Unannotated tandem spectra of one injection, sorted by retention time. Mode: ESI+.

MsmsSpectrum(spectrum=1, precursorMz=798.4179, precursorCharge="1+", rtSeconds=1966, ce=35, mzs=np.array([389.067, 447.349, 453.493, 475.508, 503.552, 519.401, 536.775, 547.246, 567.417, 608.334, 656.439, 684.872, 700.260, 710.171, 714.180, 739.127, 744.020, 770.546]), intensities=np.array([424, 267, 859, 253, 618, 238, 1000, 198, 599, 352, 424, 874, 210, 800, 668, 222, 224, 289]))

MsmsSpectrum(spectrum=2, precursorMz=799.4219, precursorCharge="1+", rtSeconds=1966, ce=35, mzs=np.array([251.081, 313.391, 354.164, 459.320, 494.357, 607.378, 618.465, 636.856, 637.707, 657.598, 658.505, 661.464, 709.807, 718.047, 738.483, 739.563, 763.482, 781.554]), intensities=np.array([195, 263, 378, 609, 241, 620, 230, 851, 506, 1000, 315, 211, 337, 238, 183, 514, 298, 326]))

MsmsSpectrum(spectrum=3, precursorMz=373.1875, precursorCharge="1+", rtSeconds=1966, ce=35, mzs=np.array([109.118, 127.040, 197.011, 266.944, 285.080]), intensities=np.array([50, 198, 232, 40, 1000]))

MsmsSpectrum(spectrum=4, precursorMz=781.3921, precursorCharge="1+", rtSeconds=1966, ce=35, mzs=np.array([262.198, 377.291, 444.230, 478.172, 492.317, 500.739, 501.585, 502.483, 518.349, 607.158, 619.370, 638.905, 657.232, 682.406, 698.447, 705.182, 749.667, 762.890]), intensities=np.array([539, 307, 520, 299, 577, 742, 636, 770, 939, 377, 906, 673, 553, 462, 1000, 310, 267, 411]))

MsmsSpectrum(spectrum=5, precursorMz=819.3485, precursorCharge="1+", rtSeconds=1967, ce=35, mzs=np.array([666.137, 666.987, 680.451, 681.446, 688.523, 722.718, 728.138, 736.767, 737.459, 744.811, 745.557, 778.445, 786.997, 787.973, 801.837, 802.811, 809.428, 810.673]), intensities=np.array([198, 99, 639, 58, 84, 149, 97, 659, 222, 95, 55, 632, 1000, 120, 283, 76, 61, 69]))

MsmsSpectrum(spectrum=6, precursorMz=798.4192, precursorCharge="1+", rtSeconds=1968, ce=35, mzs=np.array([264.120, 394.377, 420.394, 478.367, 519.451, 586.293, 636.356, 638.562, 697.354, 738.616, 780.568]), intensities=np.array([155, 450, 126, 94, 115, 841, 826, 590, 126, 611, 1000]))

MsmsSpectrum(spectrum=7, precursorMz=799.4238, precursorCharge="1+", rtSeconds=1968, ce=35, mzs=np.array([276.212, 425.347, 485.256, 490.282, 499.424, 520.178, 574.409, 603.902, 624.559, 656.707, 696.870, 727.202, 733.311, 738.607, 768.398, 780.465, 781.556, 782.426]), intensities=np.array([236, 386, 469, 188, 494, 313, 1000, 771, 213, 391, 304, 231, 659, 354, 993, 356, 184, 688]))

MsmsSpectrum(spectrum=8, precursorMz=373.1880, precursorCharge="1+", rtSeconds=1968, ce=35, mzs=np.array([109.024, 127.131, 196.966, 267.003, 285.141]), intensities=np.array([53, 187, 224, 46, 1000]))

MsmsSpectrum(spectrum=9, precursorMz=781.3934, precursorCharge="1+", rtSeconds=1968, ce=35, mzs=np.array([390.172, 500.271, 502.295, 503.328, 520.429, 521.544, 552.194, 569.374, 583.049, 585.646, 618.650, 681.765, 682.880, 691.375, 697.467, 720.274, 721.322, 762.753]), intensities=np.array([135, 160, 1000, 110, 329, 116, 118, 157, 262, 591, 189, 98, 143, 137, 293, 115, 107, 323]))

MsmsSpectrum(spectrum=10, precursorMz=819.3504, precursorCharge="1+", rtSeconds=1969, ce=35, mzs=np.array([642.351, 666.493, 680.466, 688.349, 722.732, 723.952, 728.596, 736.739, 737.609, 744.987, 764.782, 778.264, 779.011, 786.846, 787.606, 796.472, 801.416, 802.122]), intensities=np.array([72, 88, 571, 61, 111, 90, 90, 669, 335, 241, 91, 743, 130, 1000, 484, 97, 209, 79]))

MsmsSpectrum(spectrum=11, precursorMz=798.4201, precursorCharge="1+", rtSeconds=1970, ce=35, mzs=np.array([519.319, 520.119, 551.306, 636.200, 640.865, 702.539, 709.748, 710.428, 732.181, 738.722, 744.267, 752.375, 762.303, 780.496]), intensities=np.array([113, 157, 240, 84, 123, 207, 122, 78, 142, 254, 104, 94, 60, 1000]))

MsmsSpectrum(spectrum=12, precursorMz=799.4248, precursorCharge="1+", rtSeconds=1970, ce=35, mzs=np.array([502.282, 520.243, 575.496, 595.266, 603.299, 604.555, 626.576, 636.572, 644.395, 700.513, 705.431, 710.419, 720.288, 736.965, 738.524, 739.547, 780.405, 781.020]), intensities=np.array([195, 153, 93, 161, 382, 216, 291, 158, 195, 312, 201, 121, 119, 139, 164, 274, 1000, 169]))

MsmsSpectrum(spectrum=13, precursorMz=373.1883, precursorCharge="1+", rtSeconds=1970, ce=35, mzs=np.array([109.132, 127.079, 196.984, 285.095]), intensities=np.array([57, 208, 238, 1000]))

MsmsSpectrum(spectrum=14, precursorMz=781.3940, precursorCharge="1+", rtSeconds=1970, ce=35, mzs=np.array([331.036, 396.350, 436.202, 465.814, 500.525, 515.364, 520.425, 521.609, 552.395, 565.633, 569.412, 572.409, 582.364, 601.628, 668.701, 673.337, 762.998, 764.306]), intensities=np.array([281, 289, 101, 644, 251, 153, 935, 267, 342, 526, 347, 326, 104, 193, 101, 269, 1000, 243]))

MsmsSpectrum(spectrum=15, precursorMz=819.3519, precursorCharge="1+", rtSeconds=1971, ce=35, mzs=np.array([472.222, 642.328, 665.686, 666.618, 680.166, 681.061, 688.336, 722.778, 736.230, 737.036, 744.523, 745.338, 778.078, 778.753, 786.409, 787.125, 801.241, 802.116]), intensities=np.array([145, 83, 95, 132, 692, 171, 96, 104, 202, 755, 157, 127, 395, 246, 357, 1000, 162, 157]))

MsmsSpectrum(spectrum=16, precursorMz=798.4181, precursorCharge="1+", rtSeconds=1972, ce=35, mzs=np.array([441.861, 488.244, 519.830, 520.562, 615.672, 633.390, 636.249, 696.416, 717.469, 738.107, 770.355, 773.998, 777.159, 780.502]), intensities=np.array([592, 316, 274, 50, 120, 143, 64, 167, 375, 554, 109, 168, 78, 1000]))

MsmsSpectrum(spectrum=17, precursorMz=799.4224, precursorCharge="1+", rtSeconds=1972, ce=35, mzs=np.array([396.376, 455.426, 519.460, 550.892, 591.136, 604.053, 627.308, 637.260, 643.729, 658.896, 660.326, 668.647, 738.513, 739.449, 759.740, 767.232, 781.038, 781.689]), intensities=np.array([328, 257, 304, 119, 211, 704, 286, 748, 151, 204, 102, 273, 367, 151, 775, 256, 1000, 104]))

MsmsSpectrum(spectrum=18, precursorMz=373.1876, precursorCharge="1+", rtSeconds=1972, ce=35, mzs=np.array([109.028, 127.037, 197.026, 285.039]), intensities=np.array([62, 246, 230, 1000]))

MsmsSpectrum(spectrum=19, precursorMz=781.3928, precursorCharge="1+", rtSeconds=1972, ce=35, mzs=np.array([452.230, 499.981, 500.599, 502.349, 503.517, 513.418, 518.603, 520.615, 527.126, 553.148, 569.338, 584.320, 601.394, 616.546, 618.544, 711.101, 722.797, 726.631]), intensities=np.array([100, 136, 433, 1000, 102, 95, 188, 89, 118, 88, 142, 82, 163, 255, 133, 167, 131, 265]))

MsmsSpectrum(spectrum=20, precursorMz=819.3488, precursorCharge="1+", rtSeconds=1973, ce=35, mzs=np.array([472.266, 571.327, 666.240, 679.736, 680.441, 688.250, 722.509, 723.311, 736.242, 736.926, 744.648, 777.829, 778.572, 786.354, 787.104, 801.057, 801.925, 808.302]), intensities=np.array([71, 57, 141, 238, 536, 171, 95, 87, 281, 648, 118, 275, 340, 272, 1000, 157, 56, 61]))

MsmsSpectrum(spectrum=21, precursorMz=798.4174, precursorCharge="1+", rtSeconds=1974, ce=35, mzs=np.array([264.096, 277.271, 355.253, 424.512, 519.583, 520.482, 590.507, 594.383, 602.232, 603.199, 618.485, 700.584, 738.483, 754.495, 780.284]), intensities=np.array([144, 193, 1000, 384, 95, 222, 125, 445, 563, 326, 315, 212, 813, 508, 314]))

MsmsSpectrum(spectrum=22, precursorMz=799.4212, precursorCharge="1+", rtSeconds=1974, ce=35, mzs=np.array([282.292, 409.097, 515.781, 521.334, 570.677, 587.883, 596.635, 661.643, 670.981, 695.546, 697.825, 739.273, 739.914, 755.274, 767.116, 780.677, 781.452, 790.359]), intensities=np.array([210, 213, 464, 205, 343, 322, 202, 477, 239, 949, 284, 197, 183, 282, 234, 245, 1000, 250]))

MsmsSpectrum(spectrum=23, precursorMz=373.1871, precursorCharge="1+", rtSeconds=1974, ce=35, mzs=np.array([109.041, 127.164, 197.038, 266.940, 285.193, 329.245]), intensities=np.array([88, 231, 257, 61, 1000, 44]))

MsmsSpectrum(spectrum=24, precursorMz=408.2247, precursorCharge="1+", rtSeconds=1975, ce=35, mzs=np.array([285.129, 372.266, 372.906, 390.287]), intensities=np.array([992, 337, 1000, 130]))

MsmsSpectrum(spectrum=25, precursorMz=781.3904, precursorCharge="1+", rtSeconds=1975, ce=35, mzs=np.array([425.085, 455.549, 500.395, 502.374, 518.392, 540.606, 552.574, 566.519, 572.464, 588.785, 599.699, 619.483, 642.510, 698.484, 700.226, 721.737, 736.396, 763.046]), intensities=np.array([285, 244, 472, 226, 183, 242, 162, 160, 217, 174, 194, 671, 159, 231, 164, 193, 1000, 172]))

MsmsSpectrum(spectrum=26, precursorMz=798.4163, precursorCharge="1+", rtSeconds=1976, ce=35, mzs=np.array([353.303, 357.359, 396.355, 407.675, 455.666, 519.337, 520.527, 527.370, 544.432, 618.285, 636.151, 656.801, 681.487, 700.640, 704.903, 738.345, 780.380, 784.348]), intensities=np.array([182, 209, 270, 211, 130, 416, 527, 143, 217, 393, 540, 335, 266, 159, 431, 663, 1000, 157]))

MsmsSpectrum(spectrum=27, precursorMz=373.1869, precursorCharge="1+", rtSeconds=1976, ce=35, mzs=np.array([127.088, 197.067, 266.908, 285.180, 355.209]), intensities=np.array([126, 217, 77, 1000, 96]))

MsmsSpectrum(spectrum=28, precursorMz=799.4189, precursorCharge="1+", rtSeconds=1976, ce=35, mzs=np.array([337.278, 357.230, 359.169, 424.449, 525.422, 591.273, 625.261, 641.191, 656.934, 657.732, 686.227, 697.211, 710.839, 739.776, 741.269, 755.285, 763.458, 781.161]), intensities=np.array([221, 234, 333, 203, 294, 470, 346, 258, 431, 419, 576, 433, 595, 366, 441, 305, 599, 1000]))

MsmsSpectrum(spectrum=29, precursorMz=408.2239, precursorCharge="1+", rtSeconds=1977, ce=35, mzs=np.array([285.097, 372.257, 372.924, 390.399]), intensities=np.array([642, 185, 1000, 109]))

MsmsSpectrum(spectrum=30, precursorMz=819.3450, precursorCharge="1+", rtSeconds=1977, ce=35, mzs=np.array([308.239, 472.196, 571.105, 666.144, 667.124, 680.375, 722.792, 736.656, 737.496, 744.873, 778.177, 779.088, 786.992, 788.081, 796.550, 801.210, 801.961, 809.450]), intensities=np.array([43, 52, 52, 125, 57, 440, 86, 500, 218, 237, 370, 88, 1000, 51, 60, 198, 76, 83]))

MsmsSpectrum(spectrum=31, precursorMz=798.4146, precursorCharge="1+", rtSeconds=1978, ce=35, mzs=np.array([316.130, 394.234, 472.517, 489.153, 519.297, 561.249, 573.428, 586.064, 636.572, 644.854, 656.856, 697.205, 700.624, 730.274, 738.464, 748.352, 780.433, 781.486]), intensities=np.array([201, 234, 201, 355, 251, 173, 214, 276, 722, 190, 131, 139, 276, 277, 1000, 302, 601, 203]))

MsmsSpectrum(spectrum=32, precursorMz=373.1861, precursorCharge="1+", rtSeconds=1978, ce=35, mzs=np.array([127.115, 164.209, 197.045, 267.032, 285.169, 355.171, 357.125]), intensities=np.array([376, 41, 361, 43, 1000, 79, 60]))

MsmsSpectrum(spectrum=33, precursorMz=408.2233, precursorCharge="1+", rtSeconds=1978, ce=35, mzs=np.array([279.332, 285.184, 310.255, 372.761, 373.401, 390.432, 391.400, 392.117, 398.975]), intensities=np.array([43, 308, 143, 343, 77, 1000, 60, 50, 47]))

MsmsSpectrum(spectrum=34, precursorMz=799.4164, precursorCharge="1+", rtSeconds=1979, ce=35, mzs=np.array([397.075, 398.398, 502.529, 519.445, 532.380, 624.560, 627.639, 636.508, 655.355, 656.123, 679.403, 693.308, 710.189, 723.401, 763.386, 771.428, 781.309, 782.331]), intensities=np.array([185, 128, 188, 290, 491, 308, 342, 367, 290, 140, 418, 218, 613, 262, 124, 484, 1000, 315]))

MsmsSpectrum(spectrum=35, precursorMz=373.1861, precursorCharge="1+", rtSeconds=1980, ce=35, mzs=np.array([109.073, 127.059, 131.153, 197.050, 266.980, 285.175, 355.267]), intensities=np.array([77, 198, 46, 310, 117, 1000, 47]))

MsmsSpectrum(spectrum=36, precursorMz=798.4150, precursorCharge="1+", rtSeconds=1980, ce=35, mzs=np.array([287.001, 396.216, 485.347, 514.807, 520.391, 540.910, 560.205, 589.562, 636.156, 636.769, 657.461, 708.194, 709.269, 738.422, 750.241, 752.257, 760.351, 780.230]), intensities=np.array([313, 363, 493, 516, 414, 347, 398, 274, 263, 478, 642, 181, 563, 1000, 274, 318, 359, 650]))

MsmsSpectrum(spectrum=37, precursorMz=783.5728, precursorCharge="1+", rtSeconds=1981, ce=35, mzs=np.array([502.414, 503.511, 520.507, 521.117, 541.450, 553.314, 575.351, 576.416, 588.393, 603.653, 646.512, 655.031, 694.939, 705.683, 708.693, 738.358, 742.545, 743.196]), intensities=np.array([777, 1000, 583, 294, 374, 435, 325, 325, 183, 846, 185, 315, 195, 411, 372, 433, 398, 248]))

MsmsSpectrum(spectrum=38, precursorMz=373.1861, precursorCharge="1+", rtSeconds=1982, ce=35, mzs=np.array([109.128, 127.042, 196.914, 266.850, 285.063, 355.003]), intensities=np.array([46, 186, 188, 53, 1000, 81]))

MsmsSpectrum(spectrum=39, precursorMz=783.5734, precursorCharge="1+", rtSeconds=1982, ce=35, mzs=np.array([455.402, 501.173, 502.138, 503.370, 521.375, 564.423, 574.269, 576.000, 600.409, 602.935, 669.274, 671.586, 681.338, 700.898, 708.806, 724.315, 747.353, 765.564]), intensities=np.array([248, 901, 1000, 642, 633, 759, 629, 260, 292, 696, 266, 247, 281, 399, 502, 473, 412, 569]))

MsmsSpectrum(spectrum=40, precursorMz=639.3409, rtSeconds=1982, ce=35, mzs=np.array([282.894, 337.248, 355.297, 381.329, 426.490, 427.403, 459.337, 461.177, 474.709, 477.308, 493.467, 495.358, 498.395, 549.640, 594.992, 603.345, 607.391, 621.166]), intensities=np.array([117, 93, 75, 98, 84, 235, 100, 76, 103, 521, 100, 106, 638, 92, 137, 230, 107, 1000]))

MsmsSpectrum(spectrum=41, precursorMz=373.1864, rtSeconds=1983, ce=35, mzs=np.array([109.112, 127.139, 164.208, 197.061, 266.789, 285.137, 345.236, 355.229]), intensities=np.array([129, 303, 63, 345, 153, 1000, 63, 173]))

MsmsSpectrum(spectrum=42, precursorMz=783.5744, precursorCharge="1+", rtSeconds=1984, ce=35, mzs=np.array([400.484, 502.367, 503.610, 520.390, 521.289, 537.690, 558.853, 576.517, 613.321, 621.384, 642.438, 668.980, 678.398, 701.977, 719.239, 727.621, 751.230, 765.290]), intensities=np.array([257, 997, 1000, 463, 425, 108, 366, 375, 168, 360, 161, 137, 324, 135, 150, 219, 201, 677]))

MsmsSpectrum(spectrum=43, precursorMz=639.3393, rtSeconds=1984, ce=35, mzs=np.array([267.210, 301.185, 339.348, 377.146, 395.076, 414.293, 427.138, 459.208, 477.314, 495.314, 497.570, 498.379, 529.075, 557.205, 585.294, 603.334, 607.304, 621.277]), intensities=np.array([94, 94, 171, 70, 74, 74, 193, 65, 387, 173, 124, 449, 88, 81, 158, 193, 70, 1000]))

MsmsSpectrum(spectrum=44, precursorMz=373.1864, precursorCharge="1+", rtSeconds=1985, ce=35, mzs=np.array([109.059, 127.137, 131.108, 197.025, 266.841, 285.173, 299.215, 355.180]), intensities=np.array([75, 238, 68, 291, 72, 1000, 48, 154]))

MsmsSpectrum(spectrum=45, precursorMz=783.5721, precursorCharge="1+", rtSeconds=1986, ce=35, mzs=np.array([373.338, 473.321, 502.339, 503.361, 520.371, 521.469, 551.264, 600.573, 603.277, 642.335, 708.353, 712.570, 728.295, 737.154, 747.313, 751.270, 760.553, 765.342]), intensities=np.array([121, 148, 1000, 425, 658, 223, 125, 161, 128, 212, 206, 269, 114, 96, 187, 186, 318, 253]))

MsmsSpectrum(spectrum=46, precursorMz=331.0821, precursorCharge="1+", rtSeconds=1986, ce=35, mzs=np.array([316.082, 317.194]), intensities=np.array([1000, 60]))

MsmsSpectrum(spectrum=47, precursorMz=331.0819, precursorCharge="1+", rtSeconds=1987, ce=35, mzs=np.array([316.101, 317.139]), intensities=np.array([1000, 56]))

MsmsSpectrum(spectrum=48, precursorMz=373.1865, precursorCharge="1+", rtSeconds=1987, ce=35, mzs=np.array([109.109, 164.195, 197.120, 271.203, 285.125, 345.326, 355.203]), intensities=np.array([62, 43, 657, 49, 1000, 104, 315]))

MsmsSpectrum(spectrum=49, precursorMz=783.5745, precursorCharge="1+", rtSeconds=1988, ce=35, mzs=np.array([249.249, 408.103, 449.193, 465.044, 495.284, 503.418, 521.394, 538.595, 553.402, 575.087, 646.898, 669.176, 680.920, 685.104, 698.442, 747.453, 757.674, 765.372]), intensities=np.array([140, 199, 298, 312, 156, 1000, 456, 303, 267, 149, 520, 239, 144, 194, 171, 175, 210, 226]))

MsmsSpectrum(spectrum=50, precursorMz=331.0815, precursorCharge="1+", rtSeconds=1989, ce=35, mzs=np.array([316.084, 317.104]), intensities=np.array([1000, 65]))

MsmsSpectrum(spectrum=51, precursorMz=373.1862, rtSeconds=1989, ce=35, mzs=np.array([109.043, 127.136, 131.124, 164.156, 196.944, 215.108, 266.899, 270.855, 285.116, 299.030, 345.247, 355.213]), intensities=np.array([84, 350, 62, 57, 404, 79, 137, 41, 1000, 51, 106, 263]))

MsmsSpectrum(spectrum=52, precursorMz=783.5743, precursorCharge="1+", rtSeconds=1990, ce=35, mzs=np.array([429.245, 502.344, 503.323, 504.322, 520.310, 521.413, 553.438, 570.214, 576.632, 588.267, 600.591, 701.405, 713.575, 723.656, 749.611, 751.941, 765.527, 771.337]), intensities=np.array([121, 340, 436, 150, 1000, 464, 306, 130, 124, 135, 124, 281, 156, 272, 154, 439, 289, 349]))

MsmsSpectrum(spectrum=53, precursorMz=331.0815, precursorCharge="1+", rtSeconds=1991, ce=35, mzs=np.array([316.078, 317.158]), intensities=np.array([1000, 55]))

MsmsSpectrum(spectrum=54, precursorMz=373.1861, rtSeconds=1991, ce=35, mzs=np.array([109.080, 127.119, 164.162, 197.108, 267.071, 285.163, 299.115, 345.210, 355.197, 364.073]), intensities=np.array([53, 261, 47, 377, 115, 1000, 69, 65, 333, 47]))

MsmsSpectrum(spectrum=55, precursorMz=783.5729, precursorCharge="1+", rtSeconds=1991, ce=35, mzs=np.array([333.060, 502.297, 503.336, 507.113, 520.272, 521.302, 535.232, 595.766, 621.154, 631.235, 668.827, 684.626, 709.072, 711.453, 716.828, 723.542, 765.515, 766.456]), intensities=np.array([217, 1000, 728, 249, 516, 748, 187, 319, 127, 349, 243, 117, 470, 117, 104, 99, 286, 289]))

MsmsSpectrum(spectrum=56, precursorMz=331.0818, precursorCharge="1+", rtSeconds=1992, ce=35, mzs=np.array([316.105, 317.119]), intensities=np.array([1000, 75]))

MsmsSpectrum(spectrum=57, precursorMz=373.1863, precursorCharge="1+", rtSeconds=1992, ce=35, mzs=np.array([109.008, 127.157, 131.166, 196.952, 266.899, 271.131, 285.176, 299.095, 345.110, 355.050]), intensities=np.array([81, 328, 65, 529, 174, 83, 1000, 79, 79, 604]))

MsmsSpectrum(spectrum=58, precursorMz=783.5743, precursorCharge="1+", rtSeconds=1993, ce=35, mzs=np.array([440.803, 501.794, 502.545, 503.434, 520.348, 521.321, 560.154, 576.578, 600.532, 621.531, 644.284, 652.469, 669.177, 700.742, 701.359, 710.153, 717.930, 734.982]), intensities=np.array([1000, 445, 799, 553, 585, 481, 669, 348, 333, 516, 635, 367, 468, 443, 354, 347, 701, 237]))

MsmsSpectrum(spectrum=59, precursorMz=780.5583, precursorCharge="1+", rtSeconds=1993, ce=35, mzs=np.array([469.180, 470.174, 475.214, 489.413, 500.489, 502.431, 520.605, 551.365, 552.351, 553.278, 569.500, 597.411, 618.659, 643.425, 682.378, 697.518, 724.290, 730.450]), intensities=np.array([727, 494, 259, 288, 856, 506, 628, 544, 889, 539, 364, 377, 379, 370, 421, 1000, 303, 224]))

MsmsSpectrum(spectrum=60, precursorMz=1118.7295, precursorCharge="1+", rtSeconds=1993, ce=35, mzs=np.array([359.299, 397.078, 538.383, 683.459, 834.411, 942.519, 956.882, 989.203, 1072.320, 1073.232, 1074.086, 1086.000]), intensities=np.array([281, 164, 220, 335, 401, 983, 822, 198, 588, 1000, 541, 571]))

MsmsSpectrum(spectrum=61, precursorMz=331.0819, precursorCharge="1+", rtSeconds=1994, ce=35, mzs=np.array([316.037, 317.145]), intensities=np.array([1000, 67]))

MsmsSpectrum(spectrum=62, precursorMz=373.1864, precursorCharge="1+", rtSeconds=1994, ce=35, mzs=np.array([109.140, 131.083, 197.062, 215.174, 266.902, 285.171, 299.247, 355.182]), intensities=np.array([65, 59, 573, 56, 226, 1000, 51, 261]))

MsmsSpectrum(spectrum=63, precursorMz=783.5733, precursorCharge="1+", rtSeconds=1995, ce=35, mzs=np.array([311.723, 440.492, 473.083, 502.356, 503.446, 520.370, 521.960, 541.130, 576.237, 603.302, 611.674, 643.604, 669.092, 711.347, 750.815, 751.567, 763.532, 765.344]), intensities=np.array([121, 163, 95, 1000, 545, 436, 181, 189, 357, 151, 123, 125, 226, 114, 284, 103, 119, 383]))

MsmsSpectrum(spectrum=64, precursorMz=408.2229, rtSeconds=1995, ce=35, mzs=np.array([195.060, 222.275, 263.300, 285.172, 290.093, 299.292, 318.313, 372.429, 373.136, 390.426, 398.787]), intensities=np.array([49, 47, 56, 149, 53, 68, 61, 233, 368, 1000, 123]))

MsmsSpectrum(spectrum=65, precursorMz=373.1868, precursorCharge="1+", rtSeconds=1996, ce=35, mzs=np.array([109.107, 127.149, 131.047, 197.071, 266.820, 285.197, 345.182, 355.158]), intensities=np.array([69, 243, 85, 489, 188, 1000, 41, 172]))

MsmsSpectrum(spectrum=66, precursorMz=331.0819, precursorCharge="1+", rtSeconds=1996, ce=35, mzs=np.array([316.036, 317.068]), intensities=np.array([1000, 56]))

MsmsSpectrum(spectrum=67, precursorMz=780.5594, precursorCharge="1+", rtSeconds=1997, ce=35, mzs=np.array([334.246, 439.248, 469.241, 470.260, 500.396, 502.157, 520.266, 535.197, 552.330, 568.084, 618.458, 667.505, 682.484, 697.575, 699.364, 726.649, 758.115, 762.399]), intensities=np.array([142, 95, 221, 177, 750, 1000, 506, 151, 223, 238, 285, 204, 366, 289, 263, 126, 228, 335]))

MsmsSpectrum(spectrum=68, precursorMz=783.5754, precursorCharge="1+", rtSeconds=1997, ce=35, mzs=np.array([502.321, 503.468, 515.186, 520.400, 521.266, 528.981, 534.936, 558.931, 575.462, 576.562, 587.607, 600.359, 621.731, 644.340, 720.417, 739.668, 751.447, 764.976]), intensities=np.array([1000, 412, 110, 285, 168, 104, 107, 416, 159, 535, 162, 87, 85, 140, 213, 195, 196, 208]))

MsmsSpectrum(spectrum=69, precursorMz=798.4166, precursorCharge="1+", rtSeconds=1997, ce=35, mzs=np.array([486.326, 497.026, 519.407, 520.183, 527.376, 573.865, 636.290, 656.785, 657.876, 695.908, 709.126, 717.321, 720.264, 724.559, 738.289, 754.377, 764.654, 780.542]), intensities=np.array([185, 198, 545, 248, 198, 260, 429, 229, 809, 135, 221, 252, 183, 143, 519, 183, 139, 1000]))

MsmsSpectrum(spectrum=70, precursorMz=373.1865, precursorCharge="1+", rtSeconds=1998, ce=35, mzs=np.array([109.037, 127.153, 131.020, 197.046, 266.976, 285.065, 355.254]), intensities=np.array([59, 317, 74, 553, 183, 1000, 56]))

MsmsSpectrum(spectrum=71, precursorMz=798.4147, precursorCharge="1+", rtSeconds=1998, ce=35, mzs=np.array([415.044, 462.145, 468.292, 519.615, 596.988, 615.161, 618.263, 635.340, 636.854, 655.289, 657.330, 709.297, 710.100, 734.461, 738.532, 762.122, 780.433, 782.097]), intensities=np.array([154, 337, 140, 1000, 487, 267, 245, 296, 271, 176, 843, 205, 158, 147, 801, 213, 730, 224]))

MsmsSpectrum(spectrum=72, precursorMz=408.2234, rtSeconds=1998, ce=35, mzs=np.array([213.042, 253.293, 285.177, 296.227, 299.236, 303.066, 318.324, 322.845, 365.073, 368.138, 372.261, 372.926, 390.319, 391.081]), intensities=np.array([73, 99, 375, 71, 66, 50, 80, 72, 125, 59, 218, 553, 1000, 46]))

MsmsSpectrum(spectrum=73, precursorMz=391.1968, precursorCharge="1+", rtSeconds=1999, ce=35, mzs=np.array([149.082, 167.204, 219.072, 279.080, 293.040, 308.989, 323.020, 333.383, 336.257, 342.187, 347.060, 349.054, 356.314, 360.803, 371.180, 372.653, 373.298, 382.202]), intensities=np.array([1000, 148, 67, 228, 63, 345, 137, 103, 183, 118, 197, 252, 123, 126, 105, 91, 301, 119]))

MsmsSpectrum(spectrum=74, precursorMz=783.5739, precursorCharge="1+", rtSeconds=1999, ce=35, mzs=np.array([283.344, 390.420, 443.518, 502.367, 503.334, 520.362, 521.578, 551.518, 559.115, 575.360, 599.471, 600.424, 620.367, 621.360, 709.416, 729.288, 738.284, 765.754]), intensities=np.array([175, 157, 288, 819, 330, 295, 722, 169, 221, 1000, 276, 287, 284, 209, 269, 169, 166, 216]))

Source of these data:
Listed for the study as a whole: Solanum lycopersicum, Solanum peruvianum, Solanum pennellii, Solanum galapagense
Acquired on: LTQ-FT (Thermo Fisher Scientific)
Sample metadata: tissue: fruit; cultivar: LA0716; organism: Solanum pennellii
Data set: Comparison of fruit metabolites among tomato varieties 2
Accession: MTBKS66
